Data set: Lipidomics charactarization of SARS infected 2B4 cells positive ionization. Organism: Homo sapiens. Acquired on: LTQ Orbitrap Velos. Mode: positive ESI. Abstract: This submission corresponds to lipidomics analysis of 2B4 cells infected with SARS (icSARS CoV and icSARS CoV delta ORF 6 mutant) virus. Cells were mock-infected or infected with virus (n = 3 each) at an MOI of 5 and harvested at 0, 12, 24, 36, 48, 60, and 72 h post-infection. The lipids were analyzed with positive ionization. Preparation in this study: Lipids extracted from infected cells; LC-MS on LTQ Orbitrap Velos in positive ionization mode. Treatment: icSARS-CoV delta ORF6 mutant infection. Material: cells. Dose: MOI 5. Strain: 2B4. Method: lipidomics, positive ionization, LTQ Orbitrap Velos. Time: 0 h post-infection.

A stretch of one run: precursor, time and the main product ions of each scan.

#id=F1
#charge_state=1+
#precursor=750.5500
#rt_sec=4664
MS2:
[184.0183, 3]
[359.3177, 6]
[361.2152, 21]
[364.2507, 100]
[365.3376, 3]
[366.3083, 4]
[386.3441, 4]
[387.2658, 43]
[390.2586, 68]
[392.3193, 22]
[609.6584, 13]
[626.6066, 6]
[663.5739, 4]
[706.7943, 2]
[707.5147, 3]
[732.5250, 34]
[733.4506, 3]
[741.6168, 3]

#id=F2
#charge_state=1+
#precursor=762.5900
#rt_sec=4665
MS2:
[184.0163, 100]
[185.0403, 21]
[186.0770, 9]
[378.1945, 3]
[577.5903, 27]
[621.6877, 3]
[719.5149, 3]
[744.6588, 6]
[745.6950, 4]

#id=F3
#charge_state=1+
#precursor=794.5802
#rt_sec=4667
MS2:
[184.0656, 41]
[437.3278, 3]
[457.2379, 8]
[459.1356, 7]
[495.5457, 7]
[507.6753, 3]
[509.5533, 8]
[521.5161, 29]
[522.5293, 3]
[523.5074, 57]
[535.6021, 11]
[537.5768, 11]
[549.5939, 22]
[551.5513, 11]
[563.5350, 3]
[577.6039, 3]
[614.7353, 7]
[653.5844, 100]
[735.5536, 17]
[736.7006, 3]
[776.7676, 5]
[777.6832, 13]

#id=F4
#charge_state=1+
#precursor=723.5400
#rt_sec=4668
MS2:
[249.2057, 14]
[359.2380, 7]
[360.2385, 9]
[364.3300, 25]
[365.3305, 20]
[457.3649, 6]
[471.2253, 4]
[532.4974, 6]
[583.6582, 3]
[596.4520, 6]
[597.4207, 16]
[599.6201, 100]
[600.5466, 5]
[608.4055, 11]
[625.5171, 16]
[626.4877, 9]
[663.3301, 5]
[664.5665, 22]
[679.5156, 5]
[680.6884, 4]
[705.6746, 21]
[706.5937, 37]

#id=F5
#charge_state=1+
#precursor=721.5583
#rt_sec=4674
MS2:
[184.0779, 100]
[185.1036, 11]
[286.2284, 4]
[342.9757, 4]
[365.1279, 5]
[464.4435, 4]
[465.1576, 5]
[469.1971, 6]
[505.9679, 8]
[538.7520, 5]
[580.4323, 7]
[581.4399, 4]
[595.4333, 70]
[596.6566, 12]
[597.5191, 25]
[606.5192, 50]
[623.6041, 4]
[661.5273, 50]
[677.2274, 9]
[702.9116, 6]
[704.4167, 77]
[709.8627, 5]

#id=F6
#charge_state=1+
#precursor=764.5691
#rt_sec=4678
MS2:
[184.0826, 28]
[185.0713, 6]
[378.3091, 25]
[387.3963, 5]
[438.3554, 5]
[465.8654, 6]
[491.4091, 6]
[493.4212, 30]
[507.5504, 6]
[519.5309, 6]
[521.4062, 10]
[547.4751, 10]
[579.7145, 12]
[623.5538, 100]
[641.5989, 8]
[663.5966, 7]
[667.7643, 8]
[705.5350, 10]
[722.9968, 12]
[746.7358, 39]
[747.9447, 6]
[748.5760, 6]

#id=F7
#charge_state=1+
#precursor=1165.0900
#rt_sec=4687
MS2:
[861.9127, 11]
[862.8022, 52]
[863.7983, 97]
[889.9097, 13]
[890.8312, 50]
[891.8453, 100]
[892.7039, 3]

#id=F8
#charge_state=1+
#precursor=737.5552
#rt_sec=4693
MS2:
[184.1441, 23]
[245.2383, 8]
[263.2917, 100]
[265.2334, 8]
[301.2928, 14]
[307.2185, 10]
[325.1976, 9]
[455.2971, 7]
[475.2812, 41]
[517.0515, 9]
[519.4753, 11]
[527.4682, 7]
[597.3375, 9]
[601.5989, 33]
[611.7557, 13]
[631.2919, 8]
[663.4964, 71]
[664.4988, 11]
[677.4413, 10]
[681.5751, 10]
[719.5515, 76]
[720.6469, 46]

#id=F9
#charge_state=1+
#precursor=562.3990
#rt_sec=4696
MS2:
[205.1329, 5]
[269.0791, 5]
[279.2985, 9]
[280.2722, 11]
[288.2679, 6]
[340.4223, 12]
[341.2800, 9]
[418.3998, 9]
[437.5240, 7]
[447.2726, 9]
[457.0985, 6]
[475.2173, 14]
[498.4259, 5]
[504.3493, 5]
[516.8233, 7]
[519.3461, 6]
[526.4700, 9]
[540.0749, 5]
[542.0941, 6]
[544.4290, 100]
[545.2371, 37]
[548.4703, 5]

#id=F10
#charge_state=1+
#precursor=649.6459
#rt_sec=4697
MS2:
[155.1283, 17]
[169.2147, 15]
[183.1552, 14]
[184.0726, 13]
[211.1756, 15]
[225.1975, 39]
[239.2319, 15]
[253.1360, 31]
[265.1966, 31]
[267.2731, 15]
[309.3183, 24]
[325.2968, 30]
[339.2933, 13]
[347.3981, 38]
[365.3604, 44]
[393.3655, 14]
[409.3742, 12]
[593.4083, 32]
[621.1578, 12]
[631.7484, 100]
[632.6640, 43]
[640.7923, 21]

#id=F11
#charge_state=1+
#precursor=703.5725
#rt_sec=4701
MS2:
[184.0252, 100]
[184.8403, 2]
[339.3592, 4]
[340.3581, 3]
[364.2523, 13]
[365.3250, 11]
[391.2258, 2]
[392.3754, 2]
[605.4984, 4]
[685.5866, 25]
[695.1334, 5]

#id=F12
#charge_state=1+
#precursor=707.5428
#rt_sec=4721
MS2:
[184.0309, 100]
[185.0208, 23]
[186.0777, 2]
[289.0011, 3]
[381.0870, 3]
[422.4863, 2]
[439.1250, 2]
[466.5220, 3]
[513.8850, 2]
[566.6276, 4]
[580.4924, 8]
[581.4126, 12]
[583.4722, 3]
[592.3863, 5]
[609.5752, 4]
[662.4997, 2]
[671.8265, 3]
[689.3928, 2]
[690.4939, 3]

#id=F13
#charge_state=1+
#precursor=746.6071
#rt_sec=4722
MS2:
[183.9860, 79]
[184.9510, 3]
[605.5746, 100]
[703.4905, 12]
[704.5940, 4]
[728.6541, 5]
[729.6465, 3]

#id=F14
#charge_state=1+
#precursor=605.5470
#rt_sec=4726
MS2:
[135.1022, 2]
[137.0843, 3]
[149.1268, 3]
[151.1309, 2]
[163.0962, 2]
[165.1342, 3]
[247.1792, 7]
[249.1817, 3]
[265.1859, 45]
[266.2456, 5]
[267.2329, 15]
[268.2663, 3]
[303.2615, 2]
[321.3038, 11]
[322.3601, 2]
[325.3530, 1]
[341.3340, 4]
[531.5105, 7]
[532.6661, 2]
[549.5724, 2]
[587.5186, 3]
[605.5515, 100]

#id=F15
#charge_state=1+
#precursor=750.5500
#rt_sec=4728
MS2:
[184.0723, 2]
[292.2921, 3]
[359.2518, 13]
[361.3293, 19]
[364.2411, 100]
[365.3574, 5]
[366.2584, 3]
[387.2879, 46]
[390.2519, 84]
[391.4412, 5]
[392.2967, 27]
[608.3856, 2]
[609.6779, 10]
[626.5312, 7]
[627.7812, 3]
[707.5732, 8]
[711.5375, 2]
[732.7010, 27]
[733.6736, 3]

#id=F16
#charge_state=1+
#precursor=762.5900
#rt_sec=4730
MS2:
[183.9970, 100]
[184.9897, 22]
[186.0757, 8]
[378.3036, 5]
[506.2023, 3]
[519.5128, 2]
[577.5924, 23]
[621.5001, 4]
[622.7313, 2]
[744.5399, 4]
[745.4904, 3]

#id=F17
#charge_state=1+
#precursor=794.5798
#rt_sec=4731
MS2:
[184.0166, 46]
[198.9957, 3]
[437.3068, 5]
[457.2977, 13]
[459.2570, 8]
[463.2249, 4]
[495.5035, 15]
[507.5718, 5]
[509.5865, 6]
[521.5540, 34]
[523.5536, 38]
[535.5522, 15]
[537.5267, 9]
[549.5105, 22]
[551.4908, 10]
[614.7166, 7]
[653.5531, 100]
[679.5953, 4]
[735.7034, 22]
[736.6439, 4]
[776.6910, 14]
[777.5653, 10]

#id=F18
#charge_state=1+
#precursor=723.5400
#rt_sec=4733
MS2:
[173.2156, 4]
[232.2154, 7]
[249.2233, 16]
[347.3523, 5]
[364.2487, 31]
[365.3073, 21]
[426.4761, 4]
[577.6169, 9]
[591.4283, 5]
[596.4725, 10]
[597.3754, 18]
[599.5240, 100]
[608.4037, 5]
[625.7214, 8]
[664.5524, 41]
[665.5799, 5]
[687.8481, 6]
[696.0836, 4]
[703.3834, 10]
[705.5539, 23]
[706.5051, 54]
[715.0988, 9]

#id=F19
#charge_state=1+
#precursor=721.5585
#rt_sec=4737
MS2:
[184.0127, 84]
[185.1106, 17]
[469.3636, 6]
[482.3427, 6]
[483.2598, 5]
[547.4053, 4]
[578.6537, 6]
[580.5982, 10]
[583.4837, 4]
[595.2885, 100]
[596.3909, 10]
[597.5782, 19]
[606.3887, 67]
[623.4149, 7]
[633.5818, 5]
[651.9307, 6]
[661.5784, 50]
[677.5063, 7]
[687.6755, 4]
[692.5621, 12]
[703.5538, 22]
[704.4968, 44]

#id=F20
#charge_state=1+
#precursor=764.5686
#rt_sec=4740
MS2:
[184.0457, 18]
[185.0630, 4]
[283.1389, 4]
[378.4618, 19]
[387.3051, 4]
[404.3295, 5]
[465.4528, 8]
[493.4798, 15]
[521.3666, 10]
[523.5234, 5]
[540.1719, 4]
[547.4154, 6]
[579.6112, 7]
[619.2634, 4]
[623.5776, 100]
[631.5411, 4]
[641.4771, 6]
[679.6825, 5]
[721.4993, 5]
[735.2980, 5]
[746.7115, 8]
[747.4790, 8]

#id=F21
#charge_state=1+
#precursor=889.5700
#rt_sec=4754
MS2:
[275.2812, 12]
[282.9902, 63]
[284.0612, 26]
[407.2867, 10]
[481.3804, 10]
[505.2556, 73]
[589.5891, 16]
[590.5521, 11]
[603.9110, 21]
[605.7791, 21]
[606.5746, 16]
[607.6535, 40]
[615.6117, 16]
[628.6448, 24]
[629.5862, 100]
[758.7477, 67]
[802.6657, 16]
[804.7126, 51]
[853.4562, 12]
[854.7150, 18]
[871.5582, 44]
[872.6249, 37]

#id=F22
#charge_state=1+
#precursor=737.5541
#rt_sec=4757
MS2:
[184.0641, 20]
[263.2925, 99]
[301.2523, 15]
[412.2353, 12]
[455.2874, 22]
[457.3734, 16]
[475.3018, 39]
[494.6727, 12]
[519.3190, 14]
[583.7686, 15]
[601.5567, 41]
[602.5657, 28]
[611.6115, 22]
[613.6119, 16]
[637.2579, 16]
[639.7501, 13]
[663.5012, 62]
[664.7358, 13]
[678.3749, 15]
[681.4054, 17]
[719.5201, 100]
[720.5259, 45]

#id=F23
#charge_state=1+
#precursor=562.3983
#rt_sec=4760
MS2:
[183.1696, 13]
[264.1237, 10]
[279.2501, 12]
[280.3182, 14]
[281.2068, 9]
[292.3651, 11]
[337.3363, 8]
[346.1978, 11]
[376.1870, 8]
[427.1904, 18]
[443.3968, 9]
[447.1047, 9]
[450.2043, 12]
[475.3063, 35]
[490.4978, 10]
[506.3729, 10]
[519.4461, 17]
[526.5798, 12]
[532.3289, 12]
[544.4500, 100]
[545.4206, 42]
[546.0992, 10]

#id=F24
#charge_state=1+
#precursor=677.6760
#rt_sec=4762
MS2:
[155.1842, 24]
[183.1890, 12]
[239.1936, 18]
[267.3227, 26]
[281.3401, 13]
[308.3040, 23]
[309.2381, 23]
[325.3041, 13]
[337.3147, 32]
[370.3201, 16]
[375.3598, 40]
[393.4648, 33]
[409.3484, 17]
[449.2051, 11]
[530.4548, 10]
[615.5188, 11]
[617.5528, 40]
[618.4197, 11]
[621.4586, 13]
[659.5628, 51]
[660.5414, 100]
[661.6768, 46]

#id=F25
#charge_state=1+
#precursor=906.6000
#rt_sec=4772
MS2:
[283.3390, 5]
[286.9736, 9]
[415.2574, 7]
[551.4804, 5]
[579.6151, 7]
[604.6031, 6]
[605.6104, 100]
[606.6586, 31]
[607.6799, 64]
[623.1400, 7]
[633.6323, 18]
[635.7037, 6]
[643.2227, 8]
[646.5844, 30]
[790.6361, 5]
[821.6125, 74]
[846.5048, 6]
[847.4019, 6]
[860.5605, 7]
[876.1738, 6]
[889.2488, 12]
[889.8501, 13]

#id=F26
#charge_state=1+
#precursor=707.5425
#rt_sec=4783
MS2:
[157.1426, 3]
[183.9948, 100]
[185.0558, 28]
[250.9674, 3]
[319.2765, 3]
[371.0892, 3]
[453.1517, 3]
[497.4711, 6]
[559.6993, 3]
[566.7571, 4]
[576.3712, 4]
[580.4374, 4]
[581.4330, 12]
[583.6526, 3]
[592.2579, 11]
[604.6086, 3]
[636.4567, 3]
[647.1852, 10]
[649.4849, 6]
[655.0283, 5]
[669.6152, 3]
[689.6791, 24]

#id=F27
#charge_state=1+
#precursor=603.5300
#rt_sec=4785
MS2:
[137.1253, 3]
[149.0444, 3]
[163.1819, 5]
[177.1468, 3]
[179.1887, 2]
[245.1748, 5]
[247.1703, 12]
[263.2264, 6]
[265.2273, 58]
[267.2313, 5]
[313.2436, 4]
[319.2268, 9]
[321.2741, 12]
[339.3258, 6]
[341.2551, 25]
[342.2352, 3]
[519.3600, 3]
[529.6083, 8]
[547.4636, 4]
[585.4988, 10]
[586.4276, 4]
[603.5274, 100]

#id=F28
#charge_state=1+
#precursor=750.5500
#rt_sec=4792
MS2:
[184.0803, 2]
[359.2602, 6]
[361.2270, 20]
[364.3016, 100]
[365.3663, 11]
[366.3060, 4]
[386.2710, 5]
[387.2523, 43]
[390.2266, 59]
[391.0721, 3]
[392.3469, 26]
[402.7834, 2]
[479.4359, 4]
[493.6035, 2]
[609.5755, 10]
[626.5466, 6]
[663.4158, 3]
[732.5550, 34]
[733.5698, 5]
[750.5507, 4]

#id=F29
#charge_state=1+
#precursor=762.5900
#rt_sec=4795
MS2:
[184.0269, 100]
[184.9984, 22]
[186.0657, 11]
[378.1680, 3]
[385.2890, 3]
[479.8438, 2]
[577.5234, 26]
[621.6255, 4]
[744.4003, 5]
[745.4385, 4]

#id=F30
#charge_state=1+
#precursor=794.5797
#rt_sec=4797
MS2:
[184.0497, 65]
[437.2355, 5]
[457.2244, 6]
[459.3139, 6]
[495.4601, 16]
[521.4852, 24]
[523.4382, 84]
[535.4258, 20]
[537.5226, 7]
[549.6068, 34]
[551.5465, 9]
[609.5506, 5]
[614.6795, 7]
[636.0527, 5]
[653.5355, 100]
[654.1537, 4]
[734.5725, 4]
[735.5969, 23]
[736.5883, 10]
[751.4411, 6]
[776.5341, 11]
[777.6117, 20]

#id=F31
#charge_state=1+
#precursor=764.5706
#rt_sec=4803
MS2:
[184.0389, 24]
[185.1420, 7]
[326.1413, 4]
[378.2122, 11]
[387.4655, 14]
[404.3953, 6]
[493.5289, 10]
[507.4944, 7]
[521.5344, 16]
[525.4233, 5]
[579.5771, 11]
[581.4439, 5]
[623.5331, 100]
[624.6211, 4]
[640.7123, 4]
[647.6483, 7]
[666.5590, 4]
[677.8552, 4]
[705.6254, 10]
[729.2231, 6]
[746.6285, 29]
[747.5719, 14]

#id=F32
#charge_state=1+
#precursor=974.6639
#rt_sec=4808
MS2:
[369.1983, 28]
[419.2751, 47]
[561.5784, 26]
[603.2167, 38]
[627.7148, 40]
[655.5605, 63]
[668.0275, 53]
[673.7090, 43]
[676.5969, 35]
[681.7036, 36]
[694.6890, 27]
[714.5203, 72]
[737.4348, 26]
[739.5299, 34]
[784.6751, 70]
[843.7032, 59]
[854.4160, 69]
[879.7786, 47]
[889.7100, 34]
[914.4406, 84]
[956.9485, 58]
[957.7521, 100]

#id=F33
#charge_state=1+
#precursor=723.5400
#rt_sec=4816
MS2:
[173.0798, 5]
[269.9279, 8]
[328.7962, 4]
[359.3062, 4]
[360.1767, 4]
[362.1876, 5]
[364.3405, 24]
[365.3700, 15]
[577.6600, 6]
[597.4073, 9]
[599.5651, 100]
[600.5347, 9]
[608.5754, 4]
[622.6092, 4]
[625.5049, 10]
[662.8721, 7]
[663.5981, 6]
[664.4830, 29]
[681.5347, 3]
[705.8860, 16]
[706.5477, 28]
[719.9544, 4]

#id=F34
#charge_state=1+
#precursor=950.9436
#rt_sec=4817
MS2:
[302.9758, 13]
[311.3333, 11]
[366.2984, 8]
[551.6050, 9]
[565.5082, 26]
[603.4978, 21]
[604.6294, 8]
[605.6614, 100]
[621.7016, 16]
[629.5236, 8]
[631.7592, 9]
[649.7892, 20]
[651.5622, 23]
[677.7629, 17]
[684.5989, 12]
[691.6183, 28]
[718.6386, 10]
[845.5684, 12]
[865.5954, 25]
[915.6735, 8]
[933.1129, 32]
[933.9204, 96]

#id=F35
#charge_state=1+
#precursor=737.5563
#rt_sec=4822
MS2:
[243.1517, 9]
[263.2005, 100]
[265.2615, 7]
[301.3702, 17]
[449.2546, 13]
[475.3336, 22]
[516.1086, 13]
[545.1616, 8]
[575.7559, 8]
[591.6649, 24]
[597.5338, 13]
[601.3731, 7]
[602.8255, 21]
[632.4274, 12]
[663.5113, 51]
[664.7734, 12]
[681.5291, 14]
[683.0355, 8]
[718.8271, 9]
[719.5754, 9]
[720.7074, 11]
[737.5548, 92]

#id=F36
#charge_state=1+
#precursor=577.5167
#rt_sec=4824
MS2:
[121.1044, 2]
[123.1489, 2]
[135.1777, 4]
[137.0966, 4]
[149.0597, 4]
[151.1786, 3]
[163.1431, 3]
[191.2340, 1]
[221.2454, 2]
[237.1531, 3]
[239.1682, 26]
[247.1739, 9]
[265.2072, 43]
[266.0911, 2]
[313.1959, 2]
[321.3461, 12]
[341.3036, 2]
[503.4543, 7]
[559.5048, 2]
[560.3359, 2]
[569.0271, 9]
[577.5200, 100]

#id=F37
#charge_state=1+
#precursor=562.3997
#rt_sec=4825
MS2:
[179.1987, 14]
[201.1457, 15]
[265.1663, 17]
[266.2247, 20]
[283.2829, 14]
[325.2400, 19]
[395.2515, 18]
[443.2440, 15]
[459.4846, 25]
[475.0467, 27]
[491.4607, 21]
[502.4653, 47]
[504.2351, 18]
[506.2408, 14]
[520.2589, 25]
[526.5442, 15]
[527.3546, 25]
[535.9361, 15]
[544.4902, 100]
[545.5400, 57]
[553.8384, 15]
[554.5156, 30]

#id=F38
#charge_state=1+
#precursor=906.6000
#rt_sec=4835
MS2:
[283.0354, 17]
[283.9576, 9]
[447.5073, 9]
[578.6092, 12]
[579.6160, 42]
[583.5630, 9]
[604.6701, 12]
[605.6502, 100]
[606.5638, 13]
[607.6208, 58]
[608.5697, 18]
[633.6711, 22]
[635.6283, 12]
[646.6368, 31]
[650.5621, 13]
[775.4980, 13]
[782.3954, 11]
[819.6733, 8]
[821.4812, 93]
[822.2774, 10]
[889.1350, 10]
[889.8701, 60]

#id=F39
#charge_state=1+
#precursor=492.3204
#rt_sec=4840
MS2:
[343.2081, 3]
[365.1826, 2]
[418.2603, 2]
[432.3062, 3]
[436.3102, 23]
[474.3817, 28]
[475.3824, 100]
[476.0356, 5]
[483.8244, 7]

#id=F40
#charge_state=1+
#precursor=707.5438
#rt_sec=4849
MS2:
[183.9915, 100]
[185.0461, 34]
[266.2949, 4]
[333.8294, 3]
[395.3519, 3]
[415.3080, 3]
[435.4212, 2]
[497.4899, 4]
[535.2370, 3]
[566.5658, 5]
[580.3103, 6]
[581.4302, 10]
[583.5754, 5]
[591.7312, 5]
[592.4941, 5]
[595.5827, 3]
[601.8428, 8]
[605.3099, 3]
[618.4514, 3]
[647.4243, 3]
[689.6129, 17]
[690.3275, 4]

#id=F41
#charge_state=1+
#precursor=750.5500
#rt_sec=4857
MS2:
[184.1410, 3]
[266.2233, 4]
[359.2951, 6]
[361.2068, 18]
[364.2086, 100]
[365.3695, 4]
[366.4041, 3]
[385.1829, 2]
[387.3394, 40]
[390.2651, 61]
[392.2412, 22]
[609.4933, 16]
[626.5199, 4]
[707.5531, 3]
[732.4981, 28]

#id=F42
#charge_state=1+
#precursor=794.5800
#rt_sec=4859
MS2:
[184.0570, 41]
[457.1818, 12]
[459.2702, 9]
[495.4718, 15]
[509.5800, 10]
[521.4906, 33]
[522.3398, 4]
[523.4539, 62]
[535.5356, 11]
[537.5891, 7]
[549.5027, 33]
[551.5898, 9]
[577.5329, 6]
[614.6906, 6]
[623.5311, 4]
[653.5372, 100]
[654.4194, 4]
[734.3641, 4]
[735.6132, 28]
[751.5444, 3]
[776.6075, 10]
[777.6345, 13]

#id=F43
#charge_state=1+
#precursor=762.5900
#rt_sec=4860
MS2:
[183.9931, 100]
[185.0232, 23]
[186.1720, 8]
[378.2534, 5]
[577.5419, 34]
[621.5456, 6]
[719.5833, 2]
[727.5103, 3]
[744.8245, 3]

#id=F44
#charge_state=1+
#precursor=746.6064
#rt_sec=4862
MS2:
[184.0067, 85]
[605.5485, 100]
[606.5281, 2]
[649.5945, 3]
[703.5013, 14]
[728.5469, 3]
[729.6326, 4]

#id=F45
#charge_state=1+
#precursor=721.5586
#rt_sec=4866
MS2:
[184.0376, 53]
[185.0831, 16]
[344.2834, 3]
[397.3566, 4]
[462.4732, 4]
[469.2286, 8]
[470.3553, 3]
[579.5245, 4]
[580.5850, 7]
[595.3457, 100]
[596.5504, 4]
[597.3945, 9]
[598.4891, 3]
[606.3744, 66]
[634.5123, 3]
[637.9601, 3]
[661.5629, 43]
[687.4899, 4]
[694.5237, 4]
[703.7828, 9]
[704.5485, 44]
[712.9946, 4]

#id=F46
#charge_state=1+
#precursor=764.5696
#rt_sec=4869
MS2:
[184.0433, 25]
[185.0389, 6]
[186.1004, 5]
[290.1779, 5]
[378.2219, 18]
[379.2237, 5]
[438.8412, 5]
[493.5125, 28]
[507.5577, 5]
[519.5021, 13]
[521.3937, 13]
[522.6786, 5]
[578.6801, 7]
[579.6960, 10]
[605.5381, 6]
[623.5141, 100]
[628.7288, 11]
[705.5240, 13]
[721.7353, 9]
[729.2827, 4]
[746.6269, 13]
[747.8313, 6]

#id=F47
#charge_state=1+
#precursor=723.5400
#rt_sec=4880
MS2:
[249.2752, 4]
[265.1622, 3]
[343.0212, 3]
[364.2011, 22]
[365.2695, 21]
[367.2670, 5]
[426.4699, 3]
[484.5761, 3]
[577.5695, 8]
[596.3782, 3]
[597.3707, 10]
[599.5455, 100]
[600.5776, 4]
[608.4769, 9]
[625.5419, 20]
[663.4335, 7]
[664.5198, 14]
[667.4234, 3]
[681.5199, 6]
[688.4478, 4]
[705.4935, 21]
[706.5569, 40]

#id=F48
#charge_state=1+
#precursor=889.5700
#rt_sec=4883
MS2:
[282.9113, 26]
[284.0378, 17]
[285.0974, 6]
[377.3492, 8]
[407.3412, 6]
[487.1821, 7]
[505.3179, 36]
[590.6085, 8]
[604.5838, 15]
[606.5447, 8]
[607.5743, 29]
[627.4387, 16]
[628.6576, 21]
[629.6152, 100]
[630.5910, 7]
[709.5165, 8]
[758.5685, 17]
[772.6601, 15]
[804.5919, 21]
[819.5770, 6]
[871.5853, 31]
[872.7173, 21]

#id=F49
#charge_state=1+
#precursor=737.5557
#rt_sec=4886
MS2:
[164.0302, 6]
[263.2124, 100]
[303.2236, 10]
[319.2239, 6]
[321.1864, 10]
[369.0013, 6]
[379.2384, 6]
[455.2463, 7]
[475.3301, 27]
[476.6791, 7]
[494.4237, 6]
[509.5429, 5]
[519.1810, 10]
[545.2400, 6]
[579.1959, 10]
[601.5202, 15]
[602.5555, 6]
[613.5466, 11]
[663.5480, 44]
[677.5560, 11]
[678.5501, 10]
[719.7061, 34]

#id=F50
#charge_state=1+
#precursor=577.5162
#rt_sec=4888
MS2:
[121.1066, 2]
[123.1323, 1]
[135.0857, 2]
[136.9902, 3]
[149.0364, 2]
[151.1143, 2]
[237.1124, 4]
[239.1777, 21]
[240.2950, 1]
[247.1881, 9]
[251.1760, 2]
[265.1832, 40]
[266.2896, 3]
[267.2739, 1]
[297.2152, 1]
[313.3261, 3]
[321.2063, 12]
[341.3584, 3]
[503.4997, 9]
[559.5398, 5]
[569.1411, 8]
[577.5124, 100]

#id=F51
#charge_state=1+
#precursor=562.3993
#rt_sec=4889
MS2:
[151.1148, 13]
[212.9864, 9]
[222.2079, 7]
[261.2602, 11]
[299.3293, 7]
[309.1719, 20]
[310.1779, 20]
[326.3203, 12]
[333.9598, 8]
[362.6579, 11]
[415.3211, 7]
[418.3321, 7]
[421.4199, 17]
[437.4616, 7]
[450.5107, 11]
[502.3507, 27]
[506.1638, 16]
[526.5398, 24]
[527.4402, 8]
[540.2371, 21]
[544.5012, 100]
[545.5416, 52]

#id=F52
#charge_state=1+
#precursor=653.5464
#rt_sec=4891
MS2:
[143.1132, 15]
[169.1322, 18]
[171.1824, 15]
[173.1459, 27]
[185.0747, 22]
[201.0765, 17]
[213.1733, 13]
[215.2140, 15]
[239.1674, 13]
[255.1985, 13]
[267.1974, 17]
[295.2807, 14]
[311.2051, 20]
[313.2884, 16]
[341.3047, 100]
[342.3442, 25]
[367.3315, 36]
[369.2688, 75]
[385.2880, 13]
[597.3929, 32]
[635.5518, 66]
[636.5060, 28]

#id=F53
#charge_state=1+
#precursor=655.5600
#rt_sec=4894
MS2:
[145.0726, 15]
[157.1299, 9]
[201.1893, 9]
[203.2045, 23]
[215.1525, 11]
[265.1492, 10]
[311.3365, 11]
[313.3031, 10]
[315.3056, 9]
[342.4114, 9]
[369.4169, 21]
[370.3005, 11]
[371.2899, 47]
[519.3638, 23]
[520.2299, 18]
[535.2449, 9]
[541.3999, 9]
[599.3508, 11]
[637.5550, 31]
[638.5164, 16]
[639.5230, 23]
[655.5566, 100]

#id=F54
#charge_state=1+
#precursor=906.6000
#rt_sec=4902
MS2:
[287.0238, 13]
[577.7137, 11]
[579.5450, 14]
[604.6708, 24]
[605.6552, 92]
[606.5430, 31]
[607.6301, 90]
[609.0084, 10]
[625.6774, 25]
[633.5703, 51]
[634.7419, 11]
[646.6054, 47]
[664.5784, 15]
[747.5044, 11]
[761.7381, 18]
[784.6045, 10]
[811.2748, 10]
[821.6980, 100]
[847.7371, 10]
[878.9001, 11]
[888.4858, 14]
[889.8545, 27]

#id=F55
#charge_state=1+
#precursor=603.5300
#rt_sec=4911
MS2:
[135.0823, 7]
[149.0674, 9]
[163.1969, 5]
[165.1523, 4]
[177.1379, 4]
[245.1346, 5]
[247.2555, 19]
[249.2613, 4]
[263.1964, 18]
[265.1823, 100]
[266.1797, 9]
[267.2254, 11]
[319.3041, 20]
[321.2065, 29]
[323.1416, 4]
[339.2909, 10]
[341.2775, 48]
[529.5184, 21]
[547.5593, 7]
[585.3666, 8]
[586.3671, 7]
[594.5726, 4]

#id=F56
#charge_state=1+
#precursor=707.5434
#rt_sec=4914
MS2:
[184.0215, 100]
[184.9213, 20]
[253.2688, 2]
[451.3030, 3]
[455.1866, 3]
[566.6849, 5]
[580.4372, 4]
[581.4552, 8]
[583.5027, 4]
[589.6146, 3]
[592.4722, 7]
[614.4699, 2]
[648.6088, 2]
[652.4562, 3]
[671.5572, 3]
[689.7075, 10]
[690.5808, 6]
[697.9457, 2]

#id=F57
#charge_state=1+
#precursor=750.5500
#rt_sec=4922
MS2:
[184.0366, 3]
[359.3021, 6]
[361.2568, 15]
[364.2357, 100]
[365.2774, 7]
[366.2957, 3]
[387.3032, 49]
[390.2594, 85]
[392.3749, 31]
[420.3776, 3]
[557.2831, 3]
[609.5045, 19]
[626.6931, 4]
[707.6187, 4]
[732.5272, 35]
[733.2659, 6]

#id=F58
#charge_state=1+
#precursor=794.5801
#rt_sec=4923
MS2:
[184.0166, 41]
[184.9830, 7]
[457.3467, 3]
[459.3195, 13]
[464.3642, 4]
[495.3534, 17]
[509.5376, 5]
[521.5279, 19]
[523.4890, 52]
[535.5535, 8]
[537.5257, 13]
[549.5995, 33]
[551.5897, 10]
[563.5364, 5]
[577.6113, 4]
[614.7557, 4]
[653.5728, 100]
[654.6671, 5]
[735.7120, 23]
[776.6984, 11]
[777.6437, 11]
[794.5710, 24]

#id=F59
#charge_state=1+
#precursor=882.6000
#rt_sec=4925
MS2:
[283.0717, 19]
[286.9508, 27]
[287.9692, 8]
[387.2900, 9]
[527.1754, 10]
[541.4750, 9]
[577.6413, 8]
[580.5569, 31]
[581.5685, 17]
[599.5780, 14]
[600.4196, 7]
[601.3137, 10]
[608.6431, 23]
[609.5546, 17]
[610.5901, 8]
[621.6901, 20]
[622.4880, 100]
[623.5486, 19]
[625.5861, 18]
[797.6354, 10]
[824.0038, 9]
[864.2369, 12]

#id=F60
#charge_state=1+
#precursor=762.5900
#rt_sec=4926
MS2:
[183.9980, 100]
[185.0023, 21]
[186.0601, 5]
[378.4037, 5]
[476.3440, 2]
[577.5792, 26]
[621.4797, 4]
[675.6650, 2]
[704.3288, 3]
[719.5946, 3]
[744.3641, 7]
